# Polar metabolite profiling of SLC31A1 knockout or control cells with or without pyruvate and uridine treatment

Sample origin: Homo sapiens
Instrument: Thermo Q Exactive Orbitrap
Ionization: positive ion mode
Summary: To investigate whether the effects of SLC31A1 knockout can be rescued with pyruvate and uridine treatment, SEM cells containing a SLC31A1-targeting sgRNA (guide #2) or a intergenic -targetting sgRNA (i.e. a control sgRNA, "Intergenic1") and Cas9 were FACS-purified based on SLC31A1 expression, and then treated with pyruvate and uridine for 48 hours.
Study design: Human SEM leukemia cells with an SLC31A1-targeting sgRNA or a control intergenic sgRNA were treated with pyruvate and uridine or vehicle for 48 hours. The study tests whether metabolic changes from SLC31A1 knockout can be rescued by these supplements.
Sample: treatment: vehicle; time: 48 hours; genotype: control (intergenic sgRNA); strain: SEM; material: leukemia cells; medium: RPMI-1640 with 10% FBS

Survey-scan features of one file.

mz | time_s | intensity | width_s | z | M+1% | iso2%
395.993 | 278 | 2.8e4 | 30 | - | - | -
293.195 | 278 | 2.7e4 | 25 | - | - | -
237.196 | 278 | 2.4e4 | 15 | - | - | -
270.103 | 280 | 4.4e4 | 102 | - | - | -
128.101 | 281 | 3.0e5 | 10 | - | - | -
118.065 | 281 | 9.4e4 | 27 | - | - | -
207.113 | 281 | 5.4e4 | 25 | - | - | -
175.116 | 281 | 3.7e4 | 28 | - | - | -
576.003 | 281 | 2.9e4 | 13 | - | - | -
111.081 | 283 | 1.0e5 | 24 | - | - | -
413.787 | 283 | 6.2e4 | 22 | - | - | -
152.107 | 283 | 5.9e4 | 24 | - | - | -
199.116 | 283 | 5.9e4 | 28 | - | - | -
103.039 | 283 | 3.5e4 | 75 | - | - | -
131.049 | 283 | 3.2e4 | 28 | - | - | -
85.028 | 283 | 3.1e4 | 31 | - | - | -
140.079 | 284 | 5.9e4 | 22 | - | - | -
158.090 | 284 | 5.7e4 | 22 | - | - | -
178.118 | 284 | 4.3e4 | 19 | - | - | -
432.278 | 284 | 3.1e4 | 21 | - | - | -
174.107 | 284 | 3.0e4 | 13 | - | - | -
144.175 | 284 | 2.7e4 | 28 | - | - | -
217.140 | 286 | 1.1e5 | 25 | - | - | -
98.077 | 286 | 2.7e4 | 10 | - | - | -
810.003 | 287 | 1.2e5 | 31 | - | - | -
414.042 | 287 | 8.5e4 | 40 | - | - | -
396.978 | 287 | 6.1e4 | 62 | - | - | -
388.253 | 287 | 3.7e4 | 52 | - | - | -
940.001 | 287 | 3.7e4 | 21 | - | - | -
91.054 | 287 | 3.4e4 | 41 | - | - | -
90.329 | 287 | 2.5e4 | 16 | - | - | -
379.971 | 289 | 9.0e4 | 65 | - | - | -
90.547 | 289 | 3.0e4 | 24 | - | - | -
190.086 | 290 | 3.6e4 | 31 | - | - | -
142.050 | 292 | 1.3e5 | 65 | - | - | -
169.085 | 292 | 3.3e4 | 40 | - | - | -
89.995 | 293 | 1.6e5 | 12 | - | - | -
380.963 | 293 | 6.0e4 | 61 | - | - | -
315.174 | 293 | 3.5e4 | 98 | - | - | -
186.149 | 293 | 3.2e4 | 21 | - | - | -
141.139 | 293 | 2.7e4 | 18 | - | - | -
115.050 | 293 | 2.5e4 | 10 | - | - | -
413.976 | 295 | 2.8e5 | 68 | - | - | -
269.113 | 295 | 3.0e4 | 13 | - | - | -
164.067 | 295 | 2.8e4 | 47 | - | - | -
413.982 | 296 | 4.0e5 | 61 | - | - | -
413.967 | 296 | 1.3e5 | 56 | - | - | -
240.086 | 296 | 5.5e4 | 107 | - | - | -
112.021 | 296 | 4.5e4 | 55 | - | - | -
187.079 | 296 | 3.6e4 | 34 | - | - | -
222.032 | 296 | 3.0e4 | 25 | - | - | -
128.143 | 296 | 2.9e4 | 7 | - | - | -
140.034 | 296 | 2.4e4 | 7 | - | - | -
184.097 | 298 | 6.8e4 | 80 | - | - | -
90.218 | 298 | 6.3e4 | 40 | - | - | -
90.108 | 299 | 2.0e5 | 59 | - | - | -
417.996 | 299 | 9.7e4 | 31 | - | - | -
414.229 | 299 | 7.4e4 | 34 | - | - | -
103.500 | 299 | 6.8e4 | 73 | - | - | -
413.774 | 299 | 6.4e4 | 13 | - | - | -
90.219 | 299 | 3.3e4 | 31 | - | - | -
237.196 | 299 | 2.7e4 | 19 | - | - | -
400.253 | 299 | 2.5e4 | 34 | - | - | -
202.107 | 301 | 1.7e5 | 84 | - | - | -
198.087 | 301 | 9.9e4 | 25 | - | - | -
418.007 | 301 | 8.1e4 | 59 | - | - | -
319.019 | 301 | 4.6e4 | 47 | - | - | -
301.102 | 301 | 4.0e4 | 24 | - | - | -
140.016 | 301 | 2.9e4 | 36 | - | - | -
436.931 | 301 | 2.6e4 | 7 | - | - | -
277.200 | 301 | 2.6e4 | 19 | - | - | -
94.045 | 301 | 2.4e4 | 24 | - | - | -
245.095 | 302 | 6.4e4 | 21 | - | - | -
124.022 | 302 | 6.0e4 | 65 | - | - | -
398.975 | 302 | 5.9e4 | 25 | - | - | -
355.111 | 302 | 4.3e4 | 16 | - | - | -
403.004 | 303 | 7.8e4 | 21 | - | - | -
367.019 | 303 | 3.5e4 | 27 | - | - | -
194.084 | 303 | 3.2e4 | 16 | - | - | -
200.176 | 303 | 3.0e4 | 12 | - | - | -
288.071 | 303 | 2.8e4 | 27 | - | - | -
384.294 | 303 | 2.7e4 | 12 | - | - | -
275.076 | 305 | 2.5e5 | 21 | - | - | -
286.055 | 305 | 4.9e4 | 21 | - | - | -
209.059 | 305 | 3.5e4 | 16 | - | - | -
243.061 | 305 | 2.6e4 | 7 | - | - | -
152.034 | 305 | 2.5e4 | 16 | - | - | -
266.011 | 306 | 2.7e4 | 7 | - | - | -
215.066 | 308 | 2.1e5 | 93 | - | - | -
157.061 | 308 | 6.6e4 | 86 | - | - | -
144.102 | 309 | 9.7e4 | 22 | - | - | -
432.095 | 309 | 9.7e4 | 21 | - | - | -
309.126 | 309 | 8.7e4 | 21 | - | - | -
138.091 | 309 | 8.1e4 | 41 | - | - | -
129.066 | 309 | 7.7e4 | 47 | - | - | -
140.107 | 309 | 5.6e4 | 55 | - | - | -
698.017 | 309 | 4.1e4 | 16 | - | - | -
166.050 | 309 | 4.0e4 | 41 | - | - | -
544.033 | 311 | 1.9e5 | 80 | 1 | 29 | -
454.054 | 311 | 9.8e4 | 21 | - | - | -
